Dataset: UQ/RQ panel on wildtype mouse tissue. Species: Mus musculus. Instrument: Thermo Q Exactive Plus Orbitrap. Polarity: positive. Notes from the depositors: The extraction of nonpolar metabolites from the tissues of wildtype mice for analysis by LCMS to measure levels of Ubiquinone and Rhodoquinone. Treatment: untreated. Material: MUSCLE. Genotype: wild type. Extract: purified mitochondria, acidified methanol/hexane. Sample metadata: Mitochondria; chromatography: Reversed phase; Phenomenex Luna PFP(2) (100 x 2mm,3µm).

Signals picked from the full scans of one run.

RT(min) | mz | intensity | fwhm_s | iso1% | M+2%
4.23 | 798.541 | 2.9e4 | 4 | - | -
4.23 | 789.612 | 2.9e4 | 15 | - | -
4.23 | 755.569 | 2.8e4 | 5 | - | -
4.23 | 882.669 | 2.5e4 | 8 | - | -
4.23 | 967.660 | 2.4e4 | 6 | - | -
4.23 | 952.698 | 2.2e4 | 11 | - | -
4.23 | 791.573 | 2.2e4 | 4 | - | -
4.23 | 868.147 | 2.2e4 | 12 | - | -
4.23 | 722.041 | 2.0e4 | 8 | - | -
4.23 | 679.007 | 1.9e4 | 10 | - | -
4.23 | 649.984 | 1.6e4 | 9 | - | -
4.23 | 616.587 | 1.4e4 | 14 | - | -
4.23 | 878.657 | 1.3e4 | 9 | - | -
4.23 | 926.177 | 1.2e4 | 6 | - | -
4.24 | 643.525 | 5.2e4 | 16 | - | -
4.24 | 851.626 | 4.6e4 | 10 | - | -
4.24 | 816.642 | 4.0e4 | 10 | - | -
4.24 | 776.580 | 3.6e4 | 6 | - | -
4.24 | 817.606 | 3.6e4 | 14 | 80 | -
4.24 | 622.526 | 3.2e4 | 7 | - | -
4.24 | 988.693 | 3.2e4 | 6 | - | -
4.24 | 733.554 | 3.2e4 | 6 | - | -
4.24 | 779.592 | 3.1e4 | 7 | - | -
4.24 | 703.559 | 2.7e4 | 4 | - | -
4.24 | 666.453 | 2.7e4 | 9 | - | -
4.24 | 683.514 | 2.4e4 | 6 | - | -
4.24 | 897.167 | 2.3e4 | 10 | - | -
4.24 | 927.684 | 2.3e4 | 9 | - | -
4.24 | 842.658 | 2.2e4 | 6 | - | -
4.24 | 950.618 | 1.8e4 | 4 | - | -
4.24 | 872.622 | 1.8e4 | 4 | - | -
4.24 | 639.470 | 1.4e4 | 6 | - | -
4.25 | 617.471 | 3.9e4 | 2 | - | -
4.25 | 879.285 | 3.5e4 | 10 | 51 | -
4.25 | 820.616 | 3.4e4 | 10 | - | -
4.25 | 633.992 | 3.2e4 | 12 | - | -
4.25 | 924.643 | 3.2e4 | 6 | - | -
4.25 | 881.296 | 2.8e4 | 9 | - | -
4.25 | 666.566 | 2.4e4 | 6 | - | -
4.25 | 653.559 | 1.6e4 | 7 | - | -
4.26 | 869.707 | 4.4e4 | 14 | - | -
4.26 | 625.394 | 3.8e4 | 14 | - | -
4.26 | 669.421 | 3.6e4 | 18 | - | -
4.26 | 655.379 | 3.4e4 | 4 | - | -
4.26 | 759.560 | 3.2e4 | 2 | - | -
4.26 | 741.560 | 2.5e4 | 5 | - | -
4.26 | 671.512 | 2.5e4 | 6 | - | -
4.26 | 879.609 | 2.5e4 | 9 | - | -
4.26 | 881.128 | 2.2e4 | 6 | - | -
4.26 | 769.598 | 1.9e4 | 6 | - | -
4.26 | 983.564 | 1.5e4 | 2 | - | -
4.27 | 884.690 | 4.1e4 | 11 | 69 | -
4.27 | 823.617 | 3.9e4 | 4 | - | -
4.27 | 867.677 | 3.7e4 | 5 | - | -
4.27 | 746.572 | 3.5e4 | 12 | - | -
4.27 | 844.622 | 3.2e4 | 15 | - | -
4.27 | 723.494 | 3.1e4 | 4 | - | -
4.27 | 770.610 | 3.0e4 | 17 | - | -
4.27 | 643.363 | 2.8e4 | 5 | - | -
4.27 | 819.604 | 2.8e4 | 11 | - | -
4.27 | 837.613 | 2.8e4 | 4 | - | -
4.27 | 845.640 | 2.6e4 | 5 | - | -
4.27 | 781.626 | 2.6e4 | 4 | - | -
4.27 | 797.626 | 2.2e4 | 6 | - | -
4.27 | 862.636 | 2.0e4 | 14 | - | -
4.27 | 743.434 | 2.0e4 | 12 | - | -
4.27 | 824.108 | 1.9e4 | 6 | - | -
4.27 | 951.638 | 1.8e4 | 6 | - | -
4.27 | 863.627 | 1.7e4 | 14 | - | -
4.27 | 890.637 | 1.6e4 | 6 | - | -
4.27 | 756.062 | 1.6e4 | 6 | - | -
4.27 | 944.693 | 1.4e4 | 7 | - | -
4.28 | 684.562 | 5.0e4 | 6 | - | -
4.28 | 852.124 | 3.0e4 | 6 | 131 | -
4.28 | 886.673 | 2.6e4 | 6 | - | -
4.28 | 919.725 | 2.5e4 | 5 | - | -
4.28 | 861.497 | 2.4e4 | 10 | - | -
4.28 | 791.552 | 2.4e4 | 4 | - | -
4.28 | 627.497 | 2.3e4 | 5 | - | -
4.28 | 841.652 | 2.3e4 | 5 | - | -
4.28 | 609.373 | 2.2e4 | 3 | - | -
4.28 | 915.682 | 2.2e4 | 6 | - | -
4.28 | 621.534 | 1.9e4 | 9 | - | -
4.28 | 910.172 | 1.9e4 | 7 | - | -
4.28 | 971.705 | 1.3e4 | 3 | - | -
4.29 | 796.650 | 4.0e4 | 7 | - | -
4.29 | 680.581 | 2.7e4 | 5 | - | -
4.29 | 847.642 | 1.9e4 | 5 | - | -
4.29 | 983.722 | 1.4e4 | 3 | - | -
4.29 | 961.672 | 1.3e4 | 5 | - | -
4.29 | 694.016 | 1.2e4 | 10 | - | -
4.30 | 785.587 | 3.1e4 | 10 | - | -
4.30 | 636.538 | 2.7e4 | 4 | - | -
4.30 | 828.622 | 2.4e4 | 7 | - | -
4.31 | 663.013 | 4.2e4 | 12 | - | -
4.31 | 781.638 | 3.7e4 | 6 | - | -
4.31 | 910.682 | 3.3e4 | 3 | - | -
4.31 | 874.649 | 2.6e4 | 9 | - | -
4.31 | 762.572 | 2.2e4 | 12 | - | -
4.31 | 698.026 | 1.4e4 | 4 | - | -
